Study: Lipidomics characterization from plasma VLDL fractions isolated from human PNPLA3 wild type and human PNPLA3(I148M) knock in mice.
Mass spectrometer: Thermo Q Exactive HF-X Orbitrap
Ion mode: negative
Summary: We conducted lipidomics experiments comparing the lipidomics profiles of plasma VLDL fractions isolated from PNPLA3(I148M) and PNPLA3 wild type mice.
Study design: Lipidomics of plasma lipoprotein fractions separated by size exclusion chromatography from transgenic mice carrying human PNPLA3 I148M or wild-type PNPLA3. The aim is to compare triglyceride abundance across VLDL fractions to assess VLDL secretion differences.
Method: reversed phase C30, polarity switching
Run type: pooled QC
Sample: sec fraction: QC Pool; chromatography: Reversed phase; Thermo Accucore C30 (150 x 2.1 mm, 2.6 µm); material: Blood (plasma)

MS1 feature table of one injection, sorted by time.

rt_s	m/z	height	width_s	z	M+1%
1220	582.558	1.8e5	110	-	-
1220	429.357	1.6e5	18	-	-
1220	556.872	1.4e5	42	-	-
1220	238.932	1.4e5	68	-	-
1220	563.542	1.2e5	13	-	-
1220	317.966	1.0e5	10	-	-
1220	386.130	1.0e5	16	-	-
1220	469.427	9.3e4	15	-	-
1220	510.883	8.6e4	10	-	-
1221	736.729	1.3e5	8	-	-
1221	693.679	1.3e5	13	-	-
1221	427.157	1.3e5	32	-	-
1221	891.875	1.1e5	10	-	-
1221	515.456	9.3e4	8	-	-
1221	285.968	1.2e5	13	-	-
1221	222.000	1.1e5	12	-	-
1221	301.526	1.0e5	31	-	-
1221	725.556	9.8e4	10	-	-
1222	248.950	3.7e5	11	-	-
1222	678.686	1.3e5	10	-	-
1222	791.788	1.1e5	36	-	-
1222	618.867	9.2e4	4	-	-
1223	212.911	3.1e5	4	-	-
1223	294.179	1.3e5	12	-	-
1223	604.851	8.9e4	8	-	-
1223	421.943	8.4e4	9	-	-
1224	426.985	1.3e5	61	-	-
1224	300.976	1.2e5	37	-	-
1224	1592.378	1.2e5	6	1	148
1224	202.918	1.2e5	10	-	-
1224	208.073	9.5e4	19	-	-
1225	273.121	1.3e5	6	-	-
1225	247.094	9.3e4	10	-	-
1226	586.535	1.4e5	31	-	-
1226	440.420	9.6e4	16	-	-
1226	748.620	9.2e4	16	-	-
1227	232.932	1.3e5	15	-	-
1227	374.907	1.2e5	11	-	-
1227	744.600	1.1e5	6	-	-
1227	781.615	1.1e5	10	-	-
1227	653.637	1.1e5	18	-	-
1228	691.619	1.0e5	8	-	-
1228	426.951	9.4e4	6	-	-
1228	262.990	1.2e5	16	-	-
1228	577.558	1.2e5	31	-	-
1228	595.529	1.0e5	4	-	-
1229	995.882	3.5e5	6	1	60
1229	342.054	1.4e5	69	-	-
1229	553.483	1.3e5	42	-	-
1229	588.836	1.2e5	15	-	-
1229	567.498	1.1e5	11	-	-
1229	558.503	1.1e5	41	-	-
1229	442.895	9.7e4	10	-	-
1230	384.084	1.5e5	24	-	-
1230	568.892	1.1e5	31	-	-
1230	239.130	1.1e5	16	-	-
1231	262.124	1.2e5	6	-	-
1231	278.111	1.1e5	10	-	-
1232	554.505	2.4e5	97	-	-
1232	200.919	1.4e5	5	-	-
1233	248.949	3.4e5	18	-	-
1233	300.082	1.5e5	64	-	-
1233	248.828	1.4e5	18	-	-
1233	470.913	1.2e5	12	-	-
1233	605.589	1.1e5	10	-	-
1233	249.023	1.1e5	12	-	-
1233	485.162	1.1e5	6	-	-
1233	572.822	1.1e5	11	-	-
1233	203.060	1.0e5	8	-	-
1233	345.983	8.9e4	7	-	-
1234	539.487	1.3e5	34	-	-
1234	892.878	1.1e5	8	-	-
1234	622.862	1.4e5	7	-	-
1234	371.902	1.1e5	23	-	-
1234	467.948	1.0e5	10	-	-
1234	282.943	9.8e4	12	-	-
1235	581.513	1.2e5	13	-	-
1236	692.701	1.2e5	8	-	-
1236	618.868	1.1e5	8	-	-
1236	511.455	9.9e4	14	-	-
1236	375.164	9.3e4	5	-	-
1236	608.847	9.3e4	12	-	-
1237	294.180	1.3e5	11	-	-
1237	400.109	1.1e5	14	-	-
1237	348.870	1.0e5	14	-	-
1238	248.938	2.5e5	16	-	-
1238	1029.874	1.5e5	40	-	-
1238	614.565	1.1e5	7	-	-
1238	574.886	1.0e5	13	-	-
1239	891.875	1.8e5	8	-	-
1239	665.627	1.8e5	8	-	-
1239	610.567	1.8e5	20	-	-
1239	511.437	1.2e5	5	-	-
1239	536.929	9.4e4	10	-	-
1239	515.458	8.9e4	6	-	-
1240	577.557	1.4e5	16	-	-
1240	486.952	1.4e5	36	-	-
1240	315.082	1.3e5	10	-	-
1240	706.717	1.1e5	6	-	-
1240	553.880	1.0e5	10	-	-
1240	346.998	8.9e4	8	-	-
1241	249.040	2.6e5	5	-	-
1241	697.523	1.3e5	39	-	-
1241	638.622	1.1e5	23	-	-
1241	761.777	1.2e5	12	-	-
1241	678.686	1.2e5	14	-	-
1241	474.908	1.1e5	18	-	-
1241	457.167	8.6e4	7	-	-
1242	814.603	2.5e5	93	-	-
1242	508.869	9.8e4	8	-	-
1242	221.999	9.3e4	10	-	-
1243	224.869	2.0e5	7	-	-
1243	262.990	1.4e5	7	-	-
1243	725.555	1.3e5	16	-	-
1243	426.951	1.2e5	15	-	-
1243	212.988	9.1e4	28	-	-
1243	539.487	9.0e4	4	-	-
1243	286.027	8.8e4	10	-	-
1244	1294.130	2.6e5	8	1	58
1244	582.537	2.0e5	105	-	-
1244	581.513	1.1e5	12	-	-
1245	494.853	1.3e5	43	-	-
1245	442.895	1.3e5	9	-	-
1245	247.795	1.2e5	47	-	-
1245	202.918	1.1e5	15	-	-
1245	504.878	1.1e5	73	-	-
1245	421.943	9.0e4	3	-	-
1246	249.118	1.4e5	26	-	-
1246	639.624	1.3e5	17	-	-
1246	490.859	1.3e5	74	-	-
1247	625.605	1.3e5	74	-	-
1247	249.220	2.5e5	16	-	-
1248	526.475	1.9e5	223	-	-
1248	571.519	1.6e5	50	-	-
1248	218.078	1.4e5	39	-	-
1248	781.755	1.1e5	7	-	-
1248	655.614	9.2e4	13	-	-
1249	500.907	2.2e5	12	-	-
1249	693.660	1.9e5	6	-	-
1249	588.836	1.4e5	23	-	-
1249	344.091	1.3e5	16	-	-
1249	809.787	9.5e4	14	-	-
1250	610.590	1.5e5	63	-	-
1250	264.934	1.5e5	43	-	-
1250	287.070	1.4e5	29	-	-
1250	440.420	1.2e5	16	-	-
1250	514.894	1.1e5	18	-	-
1250	510.883	1.1e5	10	-	-
1250	567.562	1.1e5	16	-	-
1250	362.942	1.1e5	22	-	-
1251	285.968	1.4e5	16	-	-
1251	457.168	1.3e5	9	-	-
1251	383.353	9.1e4	10	-	-
1252	224.873	2.2e5	21	-	-
1252	466.945	1.4e5	47	-	-
1252	569.540	1.4e5	8	-	-
1252	713.622	1.2e5	57	-	-
1252	727.600	1.2e5	9	-	-
1252	665.627	1.1e5	8	-	-
1252	481.333	1.1e5	8	-	-
1252	744.599	9.5e4	17	-	-
1252	480.960	9.1e4	5	-	-
1252	243.061	8.6e4	5	-	-
1253	280.967	1.1e5	7	-	-
1253	315.143	1.1e5	15	-	-
1254	1766.952	3.3e5	35	-	-
1254	584.842	1.4e5	32	-	-
1254	292.091	1.3e5	45	-	-
1254	467.949	1.3e5	17	-	-
1254	314.109	1.3e5	43	-	-
1254	345.983	1.1e5	12	-	-
1254	255.110	9.7e4	9	-	-
1254	443.152	2.0e5	98	-	-
1254	426.985	1.4e5	17	-	-
1254	460.892	1.3e5	43	-	-
1254	554.526	1.0e5	6	-	-
1254	227.028	1.0e5	7	-	-
1255	506.873	1.4e5	23	-	-
1255	548.883	1.1e5	8	-	-
1255	312.919	9.5e4	8	-	-
1255	748.622	9.4e4	10	-	-
1255	202.918	8.6e4	5	-	-
1256	638.622	1.5e5	14	-	-
1256	789.809	1.3e5	8	-	-
1256	273.121	1.2e5	23	-	-
1256	817.840	1.1e5	15	-	-
1257	212.911	2.6e5	5	-	-
1257	456.898	1.6e5	71	-	-
1257	766.737	1.3e5	11	-	-
1257	228.905	1.2e5	15	-	-
1257	586.534	1.2e5	12	-	-
1257	371.902	1.0e5	14	-	-
1258	692.702	1.9e5	22	-	-
1258	329.159	1.7e5	21	-	-
1258	245.989	1.7e5	20	-	-
1258	639.624	1.4e5	13	-	-
1258	720.733	1.1e5	8	-	-
1258	208.073	1.1e5	9	-	-
1258	247.094	1.0e5	3	-	-
1259	666.652	1.6e5	10	-	-
1259	819.819	1.0e5	9	-	-
1259	541.508	9.2e4	8	-	-
1260	693.680	1.3e5	17	-	-
1260	572.822	1.1e5	4	-	-
1260	1012.876	1.0e5	18	-	-
1260	362.876	9.4e4	7	-	-
1260	454.436	1.1e5	19	-	-
1260	781.615	9.3e4	8	-	-
1261	570.890	1.4e5	19	-	-
1261	470.913	1.0e5	8	-	-
1262	637.595	2.3e5	25	-	-
1262	572.888	1.1e5	15	-	-
1262	262.124	9.0e4	11	-	-
1263	653.637	1.2e5	26	-	-
1263	232.932	1.2e5	31	-	-
1263	264.934	1.1e5	7	-	-
1263	443.374	1.1e5	49	-	-
1263	317.966	1.1e5	9	-	-
1263	568.892	1.1e5	16	-	-
1263	262.075	9.0e4	6	-	-
1263	243.060	9.0e4	10	-	-
1264	586.904	1.4e5	14	-	-
1264	702.589	1.4e5	59	-	-
1264	230.042	1.1e5	12	-	-
1264	706.718	1.1e5	23	-	-
1264	595.595	1.1e5	11	-	-
1264	606.848	1.1e5	12	-	-
1264	553.547	1.1e5	24	-	-
1264	803.824	9.5e4	12	-	-
1265	543.488	1.6e5	116	-	-
1265	775.793	1.3e5	30	-	-
1265	618.868	9.8e4	4	-	-
1265	426.405	8.9e4	10	-	-
1266	365.135	1.3e5	13	-	-
1267	472.937	1.8e5	117	-	-
1267	218.078	1.6e5	23	-	-
1267	371.169	1.2e5	36	-	-
1267	638.599	1.1e5	5	-	-
1267	574.820	9.7e4	14	-	-
1267	639.562	9.2e4	4	-	-
1267	519.920	9.0e4	10	-	-
1267	486.952	1.5e5	5	-	-
1267	508.894	1.4e5	63	-	-
1267	474.908	9.6e4	6	-	-
1267	399.151	9.4e4	6	-	-
1268	442.895	1.7e5	34	-	-
1268	385.135	9.9e4	10	-	-
1269	244.107	1.1e5	24	-	-
1269	426.951	1.1e5	21	-	-
1270	250.160	1.8e5	67	-	-
1270	300.976	1.5e5	16	-	-
1270	542.856	1.5e5	56	-	-
1270	567.498	1.5e5	89	-	-
1270	249.120	1.4e5	12	-	-
1270	262.990	1.3e5	31	-	-
1270	312.919	1.2e5	4	-	-
1270	540.835	1.1e5	4	-	-
1270	249.439	1.0e5	9	-	-
1270	286.116	9.5e4	10	-	-
1271	586.838	1.9e5	23	-	-
1271	539.468	1.5e5	48	-	-
1271	421.943	1.4e5	20	-	-
1272	204.970	1.8e5	16	-	-
1272	314.109	1.6e5	27	-	-
1272	212.988	1.4e5	13	-	-
1272	578.869	1.3e5	9	-	-
1272	505.903	1.2e5	9	-	-
1273	374.907	2.0e5	18	-	-
1273	428.102	1.6e5	41	-	-
1273	202.918	1.4e5	20	-	-
1273	595.595	1.3e5	21	-	-
1273	371.902	8.9e4	8	-	-
1274	221.154	1.9e5	20	-	-
1274	1029.874	1.6e5	73	-	-
1274	286.027	1.6e5	11	-	-
1274	248.828	1.6e5	29	-	-
1274	514.894	1.3e5	14	-	-
1274	642.598	1.2e5	37	-	-
1274	716.617	1.2e5	6	-	-
1274	269.140	1.1e5	14	-	-
1274	457.167	1.1e5	21	-	-
1274	401.926	8.9e4	7	-	-
1274	446.907	1.5e5	22	-	-
1274	342.054	1.5e5	28	-	-
1274	727.650	1.1e5	16	-	-
1275	385.939	3.0e5	12	-	-
1275	378.919	2.5e5	17	-	-
1275	285.967	1.9e5	9	-	-
1275	249.117	1.7e5	10	-	-
1275	489.930	1.6e5	5	-	-
1275	300.082	1.5e5	16	-	-
1275	315.082	1.5e5	44	-	-
1275	314.953	1.4e5	9	-	-
1275	344.091	1.4e5	20	-	-
1275	467.949	1.4e5	14	-	-
1275	627.583	1.3e5	34	-	-
1275	367.907	1.3e5	7	-	-
1275	362.942	1.3e5	13	-	-
1275	247.795	1.2e5	8	-	-
1275	333.938	1.2e5	9	-	-
1275	280.931	1.2e5	11	-	-
1276	637.595	2.1e5	10	-	-
1276	346.998	1.8e5	13	-	-
1276	400.109	1.5e5	13	-	-
1276	281.944	1.5e5	8	-	-
1276	280.967	1.4e5	12	-	-
1276	264.934	1.2e5	15	-	-
1276	510.883	1.2e5	14	-	-
1276	386.130	1.2e5	60	-	-
1276	470.913	1.1e5	18	-	-
1276	526.455	1.0e5	6	-	-
1277	358.086	1.7e5	156	-	-
1277	274.977	1.6e5	16	-	-
1277	443.374	1.6e5	10	-	-
1277	315.104	1.4e5	11	-	-
1277	586.536	1.3e5	24	-	-
1277	515.458	1.3e5	15	-	-
1277	581.513	1.1e5	10	-	-
1277	562.944	9.2e4	7	-	-
1278	574.820	1.1e5	11	-	-
1279	482.958	2.4e5	43	-	-
1279	248.937	1.9e5	5	-	-
1279	691.620	1.5e5	5	-	-
1279	653.638	1.3e5	12	-	-
1279	247.980	1.2e5	16	-	-
1279	920.910	1.1e5	9	-	-
1280	506.897	3.2e5	166	-	-
1280	1366.979	1.9e5	12	-	-
1280	228.994	1.3e5	10	-	-
1280	508.869	1.2e5	45	-	-
1280	276.104	1.1e5	14	-	-
1280	331.113	9.6e4	7	-	-
1280	230.042	1.2e5	4	-	-
1281	586.904	1.2e5	8	-	-
1281	372.127	1.1e5	16	-	-
1282	542.856	1.4e5	11	-	-
1282	239.129	1.2e5	24	-	-
1282	511.437	1.2e5	16	-	-
1282	609.610	1.1e5	14	-	-
1282	566.893	9.2e4	4	-	-
1283	224.869	2.2e5	33	-	-
1283	819.818	1.6e5	8	-	-
1283	247.094	1.1e5	17	-	-
1284	610.567	1.8e5	25	-	-
1284	303.914	1.6e5	17	-	-
1284	665.626	1.5e5	5	-	-
1284	581.578	1.2e5	17	-	-
1285	212.979	2.7e5	219	-	-
1285	249.150	1.6e5	67	-	-
1285	346.872	1.0e5	11	-	-
1286	249.002	3.4e5	8	-	-
1286	201.113	1.1e5	5	-	-
1286	820.822	1.0e5	10	-	-
1287	557.834	3.2e5	6	-	-
1287	352.854	1.9e5	6	-	-
1287	570.891	1.3e5	8	-	-
1287	460.892	1.1e5	13	-	-
1287	468.942	3.1e5	99	-	-
1287	249.010	1.9e5	5	-	-
1287	623.627	1.3e5	10	-	-
1287	734.750	1.3e5	14	-	-
1287	538.838	1.2e5	9	-	-
1287	606.849	1.1e5	7	-	-
1287	383.354	8.7e4	10	-	-
1288	691.619	9.7e4	12	-	-
1288	584.841	8.6e4	4	-	-
1289	588.836	1.6e5	11	-	-
1289	584.907	1.2e5	6	-	-
1289	301.526	1.2e5	54	-	-
1289	762.780	1.2e5	10	-	-
1289	694.683	1.2e5	7	-	-
1289	315.103	1.1e5	6	-	-
1290	947.939	1.3e5	11	-	-
1290	485.163	1.3e5	5	-	-
1290	582.559	1.2e5	23	-	-
1290	469.427	1.1e5	19	-	-
1290	804.827	1.0e5	8	-	-
1291	744.599	1.5e5	18	-	-
1291	371.169	1.2e5	24	-	-
1291	572.888	1.1e5	21	-	-
1291	530.470	1.0e5	19	-	-
1291	345.983	9.8e4	8	-	-
1292	920.911	1.5e5	7	-	-
1292	849.829	1.5e5	11	-	-
1292	792.791	1.3e5	21	-	-
1292	609.610	1.2e5	17	-	-
1293	286.116	1.1e5	10	-	-
1293	619.605	1.0e5	10	-	-
1294	228.905	1.9e5	7	-	-
1294	854.962	1.7e5	50	-	-
1294	245.989	1.3e5	30	-	-
1294	248.776	1.2e5	13	-	-
1294	683.647	1.1e5	8	-	-
1294	739.714	1.1e5	9	-	-
1294	402.985	9.7e4	6	-	-
1294	232.932	1.2e5	10	-	-
1294	642.598	1.2e5	11	-	-
1294	457.167	9.0e4	16	-	-
1295	762.603	3.7e5	17	-	-
1295	311.169	3.4e5	3	-	-
